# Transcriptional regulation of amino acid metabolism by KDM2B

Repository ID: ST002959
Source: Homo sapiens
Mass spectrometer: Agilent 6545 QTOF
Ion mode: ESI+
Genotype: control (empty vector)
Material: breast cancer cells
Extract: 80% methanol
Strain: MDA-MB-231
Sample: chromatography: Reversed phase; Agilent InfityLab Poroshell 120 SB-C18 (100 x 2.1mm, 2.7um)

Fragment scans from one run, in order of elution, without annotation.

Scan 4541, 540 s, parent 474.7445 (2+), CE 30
(70.0660, 394), (84.0819, 110), (86.0969, 507), (102.0551, 174), (129.1021, 275), (130.0648, 140), (132.0812, 329), (159.0923, 928), (160.0966, 70), (170.0604, 1000), (171.0643, 113), (197.1278, 97), (199.1089, 160), (226.1537, 56), (227.1013, 353), (234.1293, 72), (243.1331, 229), (261.1412, 94), (289.1360, 203), (317.1308, 58), (356.1460, 310), (357.1489, 68), (445.2224, 137), (469.2286, 88), (487.2392, 468), (488.2389, 92), (556.2584, 66), (615.3320, 114)

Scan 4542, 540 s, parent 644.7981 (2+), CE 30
(101.0717, 222), (102.0551, 172), (114.0552, 366), (129.0661, 116), (130.0494, 198), (133.0618, 249), (148.0598, 1000), (197.1277, 105), (219.0979, 611), (226.0827, 91), (229.0816, 517), (231.0977, 154), (241.0828, 101), (244.0929, 904), (246.1087, 518), (258.1061, 159), (325.1871, 136), (357.1429, 661), (360.1378, 129), (369.1383, 89), (387.1535, 134), (423.1858, 99), (470.2281, 296), (488.1980, 125), (553.2593, 177), (571.2630, 149), (601.2883, 110), (682.2910, 146)

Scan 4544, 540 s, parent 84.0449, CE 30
(55.0552, 93), (56.0502, 196), (56.9655, 6), (71.9524, 6), (84.0453, 1000)

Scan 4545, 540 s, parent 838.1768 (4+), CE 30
(328.1506, 176), (429.2022, 103), (512.2297, 159), (530.2552, 112), (651.6841, 96), (684.3576, 109), (690.0128, 110), (690.3568, 143), (690.6837, 156), (752.7272, 916), (753.0597, 1000), (753.3933, 606), (753.7247, 315), (754.0632, 99), (843.4246, 165), (886.4761, 136), (935.1609, 203), (935.4807, 106), (968.5154, 147), (968.8312, 210), (969.1733, 101), (969.4882, 114), (1002.5181, 143), (1002.8493, 117), (1049.1853, 108), (1094.5411, 294), (1095.5339, 150), (1120.5797, 107)

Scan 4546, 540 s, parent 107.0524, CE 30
(75.0270, 780), (79.0549, 427), (80.0502, 393), (89.0429, 431), (91.0551, 775), (93.0375, 1000), (105.0705, 453), (107.0501, 714)

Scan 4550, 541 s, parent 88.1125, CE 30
(56.0505, 41), (69.0706, 32), (70.0662, 1000), (72.0451, 34), (72.9987, 90)

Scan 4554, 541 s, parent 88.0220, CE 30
(56.0506, 38), (69.0706, 77), (70.0661, 1000), (72.9987, 81)

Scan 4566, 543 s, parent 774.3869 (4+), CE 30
(221.1264, 458), (247.1304, 733), (260.5498, 272), (484.7682, 260), (486.2293, 336), (619.3177, 251), (698.3566, 270), (844.4263, 511), (845.4280, 322), (862.4438, 512), (882.7829, 334), (883.4550, 310), (888.4321, 310), (889.7899, 294), (901.4581, 683), (907.1063, 264), (911.4752, 327), (913.1478, 313), (938.4731, 274), (950.4757, 420), (950.8093, 344), (951.1431, 446), (993.9928, 1000), (994.4982, 499), (995.0042, 344), (1029.5145, 263), (1061.0171, 275), (1713.9315, 326)

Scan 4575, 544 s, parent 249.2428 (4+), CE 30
(70.2171, 61), (111.0443, 33), (140.1439, 1000), (141.1468, 91), (161.0965, 42), (204.1039, 34), (245.7216, 56), (302.2793, 116), (302.7834, 49), (358.3413, 143), (358.8449, 51), (464.4179, 265), (465.4247, 55), (490.4360, 50), (576.5454, 177), (577.5433, 35), (602.5629, 37), (603.5461, 63)

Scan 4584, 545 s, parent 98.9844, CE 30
(55.0551, 8), (65.9142, 6), (70.0661, 8), (71.0498, 20), (72.0451, 6), (79.0549, 7), (83.0861, 13), (95.0950, 5), (98.9844, 1000)

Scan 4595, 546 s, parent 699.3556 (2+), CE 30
(120.0811, 90), (129.1024, 1000), (136.0760, 497), (186.1239, 693), (235.1446, 352), (263.1378, 99), (287.1507, 81), (569.2997, 126), (569.8024, 86), (574.2966, 548), (574.8017, 182), (583.3035, 412), (583.8071, 169), (591.2505, 565), (592.2596, 177), (690.7012, 74), (704.3318, 323), (789.4123, 250), (790.4230, 105), (817.4266, 619), (818.4186, 189), (874.4452, 514), (875.4409, 222), (891.4592, 373), (892.4645, 154), (1002.5305, 473), (1003.5428, 173), (1290.1714, 71)

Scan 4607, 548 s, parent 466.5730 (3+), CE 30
(110.6844, 56), (118.3259, 48), (120.0811, 96), (129.1018, 251), (134.0453, 98), (136.0759, 85), (186.1234, 255), (186.3793, 62), (188.4550, 54), (193.0854, 48), (235.1417, 66), (263.1419, 63), (287.1507, 55), (331.1752, 90), (338.6741, 72), (349.1865, 115), (420.2616, 61), (448.2584, 93), (462.2694, 74), (519.2653, 81), (519.4225, 62), (581.2867, 132), (591.2515, 1000), (592.2610, 345), (704.3286, 152), (843.8683, 60), (916.4283, 58)

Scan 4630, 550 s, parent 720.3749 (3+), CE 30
(171.0769, 99), (176.1068, 95), (216.1357, 130), (221.1295, 108), (224.1031, 134), (228.0982, 87), (242.1118, 134), (276.0857, 114), (285.1578, 126), (311.1217, 1000), (312.1284, 132), (313.1511, 339), (382.1734, 95), (465.2151, 89), (589.8315, 152), (590.3307, 146), (710.3960, 268), (710.8967, 154), (745.9145, 168), (746.4228, 183), (868.4565, 89), (868.9677, 117), (1079.6144, 108), (1150.6721, 327), (1151.6665, 185), (1178.6708, 554), (1179.6646, 407), (1180.6718, 159)

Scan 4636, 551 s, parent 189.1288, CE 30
(67.0551, 52), (69.0707, 485), (109.1013, 1000), (110.1045, 65), (115.0565, 118)

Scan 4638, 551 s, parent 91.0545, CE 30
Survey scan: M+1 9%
(59.0308, 300), (65.0394, 82), (70.0656, 47), (72.0817, 1000), (73.0466, 179), (77.0410, 161), (91.0548, 905)

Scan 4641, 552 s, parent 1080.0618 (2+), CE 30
(176.1069, 127), (216.1353, 174), (221.1295, 125), (285.1581, 165), (311.1212, 585), (313.1514, 346), (465.2152, 128), (522.2407, 179), (643.3395, 171), (671.3362, 153), (819.4410, 122), (859.4490, 125), (859.9510, 170), (868.9666, 135), (1051.6072, 152), (1150.6605, 783), (1151.6658, 556), (1152.7053, 118), (1178.6705, 1000), (1179.6692, 666), (1180.6719, 169), (1462.8085, 296), (1463.8173, 118), (1490.7969, 117), (1549.8168, 147), (1735.8777, 183), (1820.9938, 199), (1822.0260, 184)

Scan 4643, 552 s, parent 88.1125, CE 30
(56.0506, 41), (69.0705, 48), (70.0662, 1000), (72.0451, 33), (72.9987, 117)

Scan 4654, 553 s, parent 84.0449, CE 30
(53.0394, 6), (55.0551, 134), (56.0502, 186), (84.0453, 1000)

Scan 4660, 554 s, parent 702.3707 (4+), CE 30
(231.1709, 597), (239.1139, 508), (266.1635, 1000), (292.1058, 532), (310.1146, 598), (482.2373, 835), (608.8258, 635), (609.0823, 569), (634.0925, 556), (662.8550, 948), (663.0979, 633), (663.3409, 719), (711.0240, 655), (765.4237, 443), (765.7452, 452), (774.7470, 532), (783.3884, 455), (787.7529, 489), (816.0696, 620), (816.4014, 777), (821.0897, 444), (822.4302, 581), (850.7924, 821), (883.4550, 435), (889.9661, 606), (898.9476, 445), (969.5170, 480), (2709.4407, 511)

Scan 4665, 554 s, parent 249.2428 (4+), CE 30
(70.7080, 59), (140.1438, 1000), (141.1467, 88), (161.0967, 77), (215.0903, 31), (245.7216, 34), (302.2790, 108), (302.7834, 45), (351.3002, 40), (358.3422, 153), (358.8449, 71), (464.4171, 210), (465.4152, 52), (490.4360, 64), (576.5443, 170), (577.5433, 52), (602.5629, 35), (603.5602, 62)

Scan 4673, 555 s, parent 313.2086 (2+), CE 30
(69.6260, 118), (73.0289, 56), (80.0556, 130), (86.0969, 32), (87.0450, 59), (89.0603, 1000), (90.0636, 38), (91.0549, 102), (97.7354, 34), (102.0677, 198), (109.0656, 33), (124.0808, 150), (133.0862, 756), (134.0895, 33), (146.0940, 48), (155.1003, 61), (177.1129, 183)

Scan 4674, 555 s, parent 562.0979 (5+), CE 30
(266.1635, 776), (272.0201, 704), (310.1146, 749), (323.1830, 650), (336.1287, 764), (414.1115, 830), (487.8604, 813), (492.2849, 880), (510.6647, 811), (530.8812, 918), (583.7936, 916), (584.3024, 902), (613.0077, 848), (623.9926, 865), (638.3389, 841), (711.0240, 928), (783.4092, 947), (822.4303, 917), (1321.7250, 956), (1353.5529, 892), (1438.6495, 1000), (1469.6243, 940)

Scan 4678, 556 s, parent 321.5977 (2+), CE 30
(76.0222, 108), (91.0549, 181), (114.0377, 277), (120.0811, 40), (130.0508, 41), (148.0768, 35), (160.0426, 1000), (161.0461, 46), (162.0215, 113), (176.0710, 78), (179.0488, 196), (217.0630, 138), (218.0582, 247), (220.0413, 61), (233.0586, 181), (290.0944, 68), (308.0892, 62), (336.0991, 122), (408.1190, 44)

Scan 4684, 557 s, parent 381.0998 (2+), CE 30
(91.0548, 50), (114.0378, 147), (128.0526, 34), (130.0508, 89), (160.0428, 1000), (161.0464, 44), (172.0426, 46), (174.0590, 140), (176.0715, 83), (177.0327, 112), (189.0697, 56), (217.0635, 170), (220.0419, 67), (231.0444, 133), (235.0219, 66), (245.0580, 338), (263.0692, 43), (295.0724, 31), (298.0523, 165), (307.1118, 74), (309.1279, 80)

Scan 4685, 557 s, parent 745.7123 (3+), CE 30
(183.0766, 263), (191.1181, 397), (201.0879, 556), (242.1514, 266), (270.1070, 312), (272.0888, 855), (290.0986, 933), (295.1312, 1000), (385.1367, 633), (403.1394, 634), (516.2360, 499), (828.4357, 258), (878.9644, 297), (879.9786, 324), (914.4841, 287), (914.9794, 418), (935.4747, 473), (935.9967, 451), (957.0127, 488), (957.5151, 535), (958.0204, 354), (971.0069, 563), (971.5196, 508), (972.0127, 271), (1170.6549, 328), (1198.6512, 316), (1199.6752, 292), (1364.6730, 273)

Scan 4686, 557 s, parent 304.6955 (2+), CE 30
(58.0659, 39), (73.0294, 125), (80.0548, 182), (87.0450, 50), (88.0762, 65), (89.0603, 1000), (90.0636, 42), (102.0677, 178), (111.1176, 72), (124.0807, 110), (133.0862, 569), (134.0895, 33), (146.0639, 34), (155.0985, 32), (169.0869, 54), (177.1128, 123), (209.1172, 32), (251.1283, 38)

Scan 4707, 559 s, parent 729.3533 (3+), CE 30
(151.2123, 321), (158.9348, 287), (166.0869, 1000), (201.0872, 548), (272.0883, 602), (290.0991, 641), (325.7942, 327), (347.9520, 352), (360.0535, 337), (402.9911, 327), (1005.1125, 460)

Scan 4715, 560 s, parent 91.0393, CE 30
(58.0344, 56), (59.0308, 311), (69.9783, 128), (72.0816, 1000), (73.0464, 225), (77.0415, 172)

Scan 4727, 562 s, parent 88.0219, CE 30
(56.0507, 45), (69.0706, 105), (70.0662, 1000), (72.9988, 96)

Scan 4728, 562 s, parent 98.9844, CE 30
(55.0551, 13), (70.0662, 9), (71.0498, 19), (72.9224, 9), (80.9738, 7), (98.9844, 1000)

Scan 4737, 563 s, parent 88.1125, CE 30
(56.0506, 50), (69.0706, 36), (70.0662, 1000), (72.0451, 33), (72.9988, 87)

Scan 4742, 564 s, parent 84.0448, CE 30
(53.0394, 8), (55.0551, 173), (56.0502, 198), (56.9655, 9), (71.9524, 10), (84.0453, 1000)

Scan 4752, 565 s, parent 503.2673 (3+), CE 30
(110.0716, 1000), (120.0811, 105), (129.1023, 499), (156.0759, 69), (166.0626, 115), (192.8185, 67), (209.1401, 126), (223.1550, 87), (237.1337, 356), (249.0651, 61), (269.1617, 459), (294.6942, 79), (365.2278, 67), (396.8923, 65), (443.5963, 67), (526.7294, 70), (529.5612, 78), (827.4643, 71), (880.4246, 91), (899.3826, 150), (910.2500, 70), (1030.4868, 72), (1062.7240, 75), (1126.5454, 105), (1250.7919, 88), (1350.7709, 80)

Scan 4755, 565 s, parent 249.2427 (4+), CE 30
(70.9982, 56), (84.0812, 35), (140.1439, 1000), (141.1473, 88), (161.0965, 77), (204.1371, 43), (245.7216, 38), (302.2798, 111), (302.7835, 43), (351.3002, 35), (358.3433, 198), (358.8449, 73), (464.4177, 290), (465.4247, 49), (490.4360, 30), (576.5458, 137), (577.5433, 48), (602.5629, 65), (603.5602, 77)

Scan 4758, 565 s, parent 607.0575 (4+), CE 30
(177.2607, 301), (181.5078, 232), (406.6139, 223), (454.7366, 250), (542.2921, 262), (550.3089, 297), (560.2742, 291), (560.9162, 299), (627.7945, 398), (636.8121, 273), (650.3137, 343), (655.3763, 362), (656.3799, 282), (665.3385, 1000), (666.3488, 461), (737.4152, 326), (765.4037, 304), (855.4483, 278), (856.4696, 283), (960.5042, 294), (1013.5062, 508), (1048.9277, 319), (1530.2708, 355)

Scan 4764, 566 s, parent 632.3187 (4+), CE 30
(251.1056, 341), (287.1506, 288), (304.1773, 281), (627.8073, 533), (628.3319, 386), (636.3098, 720), (636.8096, 586), (641.3014, 292), (641.8100, 333), (642.3038, 352), (650.3136, 379), (665.3377, 1000), (666.3488, 416), (680.6877, 506), (681.0208, 444), (681.3453, 324), (682.3754, 321), (693.3601, 295), (717.7062, 347), (726.3648, 539), (726.7018, 569), (727.0420, 359), (737.4151, 324), (765.3969, 545), (1020.5196, 337), (1021.0145, 375), (1021.5407, 283), (1114.5562, 397)

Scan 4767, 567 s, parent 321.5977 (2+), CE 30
(70.0656, 42), (71.0976, 38), (76.0225, 91), (91.0550, 157), (114.0378, 260), (130.0508, 36), (160.0428, 1000), (161.0461, 40), (162.0216, 114), (176.0714, 56), (179.0491, 145), (217.0639, 131), (218.0582, 245), (220.0420, 62), (233.0588, 201), (290.0945, 58), (308.0891, 48), (318.0918, 34), (336.0995, 156)

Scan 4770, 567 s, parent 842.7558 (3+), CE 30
(287.1502, 138), (550.3210, 113), (560.2740, 117), (627.8063, 449), (628.3052, 202), (636.3083, 448), (636.8115, 303), (641.7888, 172), (642.3047, 135), (665.3347, 453), (666.3523, 177), (692.8528, 137), (756.4231, 276), (885.4741, 150), (886.4762, 117), (908.4755, 246), (909.4728, 159), (956.5052, 347), (957.4866, 193), (1020.5195, 128), (1027.5446, 310), (1028.5396, 191), (1089.5402, 107), (1114.5538, 1000), (1115.5791, 654), (1116.5691, 255), (1227.6594, 422), (1228.6436, 201)

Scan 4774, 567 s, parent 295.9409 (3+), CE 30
(70.6083, 41), (140.1438, 1000), (141.1470, 87), (236.8783, 52), (250.8945, 36), (268.9027, 38), (364.8374, 101), (445.3739, 50), (463.3861, 58), (477.4031, 84), (557.5051, 53), (575.5089, 70), (589.5236, 145), (590.5273, 48)

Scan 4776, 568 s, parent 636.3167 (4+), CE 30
(193.0981, 230), (216.2377, 188), (267.1009, 238), (304.1774, 445), (327.1818, 212), (335.9417, 245), (362.1622, 212), (366.1696, 223), (445.7306, 242), (558.5424, 259), (627.7945, 383), (636.3094, 253), (641.7946, 330), (642.3038, 275), (665.3356, 1000), (720.7063, 227), (726.7075, 282), (836.4770, 299), (901.4581, 232), (908.4813, 540), (1021.0146, 291), (1066.5787, 280), (1422.4336, 248)

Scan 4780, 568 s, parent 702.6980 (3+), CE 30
(166.0872, 1000), (201.0874, 352), (237.1232, 260), (242.1510, 183), (272.0878, 514), (290.0987, 604), (357.1794, 223), (385.1360, 257), (403.1388, 258), (516.2350, 180), (682.3754, 164), (787.4155, 210), (852.4603, 165), (864.4632, 332), (871.4697, 182), (935.4780, 172), (935.9962, 171), (993.5164, 200), (997.0231, 209), (997.5349, 234), (1106.5824, 264), (1107.5953, 171), (1127.6128, 167), (1198.6477, 182), (1235.6521, 358), (1236.6423, 259), (1363.7156, 386), (1364.7172, 235)

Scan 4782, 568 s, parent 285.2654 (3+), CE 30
(123.0802, 34), (140.1438, 1000), (141.1469, 73), (357.8284, 47), (358.3297, 50), (445.3740, 62), (463.3838, 68), (557.5049, 63), (575.5087, 96)

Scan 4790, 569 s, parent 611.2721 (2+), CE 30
(86.0970, 1000), (110.0718, 163), (143.1173, 151), (166.0869, 37), (171.1130, 232), (200.1386, 49), (228.1344, 452), (229.1377, 40), (241.0763, 92), (253.0953, 117), (271.1754, 40), (299.1732, 111), (312.1132, 53), (313.2242, 117), (356.1017, 103), (427.1359, 101), (443.1447, 56), (486.1907, 59), (505.2060, 140), (514.1755, 64), (558.1826, 96), (608.2170, 72), (629.2181, 68), (679.2458, 77), (810.2886, 70), (856.3271, 44), (881.3243, 101), (1108.4451, 59)

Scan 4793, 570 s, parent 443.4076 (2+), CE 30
(71.0095, 36), (140.1439, 1000), (141.1472, 81), (152.0570, 32), (443.4103, 34), (463.3838, 38), (557.5048, 38), (575.5082, 38), (584.5170, 54), (602.5248, 75), (696.6310, 72), (697.6398, 41), (714.6593, 112), (715.6501, 49), (746.6873, 60), (747.6823, 32)

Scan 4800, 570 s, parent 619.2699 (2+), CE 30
(86.0968, 1000), (87.1005, 65), (103.0986, 56), (110.0718, 77), (120.0811, 90), (138.0559, 62), (143.1189, 168), (161.8516, 60), (171.1131, 199), (202.0535, 72), (206.1238, 54), (216.8392, 55), (228.1338, 471), (245.7581, 60), (280.9578, 57), (299.1732, 71), (313.2249, 113), (427.1353, 91), (442.9944, 62), (505.2036, 182), (506.1960, 59), (608.2138, 65), (833.3197, 89), (897.3141, 80)

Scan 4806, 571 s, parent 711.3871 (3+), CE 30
(166.0504, 424), (183.0767, 603), (186.1236, 541), (197.1277, 176), (200.1037, 1000), (213.0885, 497), (230.1145, 177), (242.1514, 353), (243.1337, 202), (287.1737, 213), (336.2047, 170), (341.1454, 596), (358.1624, 266), (454.2404, 175), (455.2152, 230), (472.2387, 561), (599.3213, 210), (670.3639, 200), (769.4363, 350), (906.4848, 259), (1005.5660, 422), (1006.5648, 328), (1007.5650, 178), (1104.6278, 508), (1105.6112, 203), (1316.7261, 172), (1325.6991, 275), (1326.7068, 247)

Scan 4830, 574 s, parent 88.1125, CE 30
(56.0506, 45), (69.0706, 34), (70.0661, 1000), (72.9987, 88)

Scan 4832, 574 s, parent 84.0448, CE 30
(55.0551, 198), (56.0502, 199), (56.9659, 9), (84.0453, 1000)

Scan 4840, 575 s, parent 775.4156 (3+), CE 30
(225.1219, 953), (242.1872, 225), (243.1341, 542), (247.1304, 182), (356.2160, 160), (597.3917, 145), (733.4052, 151), (795.8889, 179), (859.4258, 778), (860.4296, 244), (864.4418, 538), (864.9238, 505), (865.4304, 187), (904.4949, 164), (912.4678, 153), (920.9669, 916), (921.4747, 907), (921.9789, 415), (982.5308, 190), (985.0163, 1000), (985.5132, 851), (986.0131, 687), (986.5155, 185), (1041.5560, 362), (1042.0676, 638), (1042.5770, 240), (1043.0562, 148), (1121.5413, 149)

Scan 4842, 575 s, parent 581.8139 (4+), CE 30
(216.2438, 240), (225.1250, 757), (243.1337, 521), (244.1364, 227), (276.4522, 236), (415.2086, 302), (493.9988, 262), (604.7290, 241), (627.3472, 562), (627.6752, 1000), (628.0184, 428), (628.3469, 320), (642.3347, 279), (687.3732, 297), (687.7151, 383), (693.7066, 322), (698.8646, 530), (733.9141, 326), (762.8994, 447), (783.9086, 258), (788.9075, 447), (789.8962, 405), (847.9517, 477), (909.9894, 450), (963.9579, 251), (1755.7333, 280), (2036.9624, 257), (2134.7822, 263)

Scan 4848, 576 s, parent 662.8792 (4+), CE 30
(199.1087, 226), (213.6494, 133), (245.1854, 352), (262.1205, 160), (362.2014, 140), (366.2095, 353), (366.7085, 145), (414.7436, 167), (460.2212, 157), (470.2521, 280), (470.7554, 149), (479.2581, 267), (543.7923, 186), (552.8029, 211), (553.2963, 163), (574.3314, 141), (609.8218, 591), (610.3246, 346), (660.3533, 146), (672.5587, 151), (689.3945, 148), (699.8820, 144), (731.4124, 584), (732.4078, 286), (759.4124, 1000), (760.4073, 200), (887.5286, 248), (1087.6327, 279)
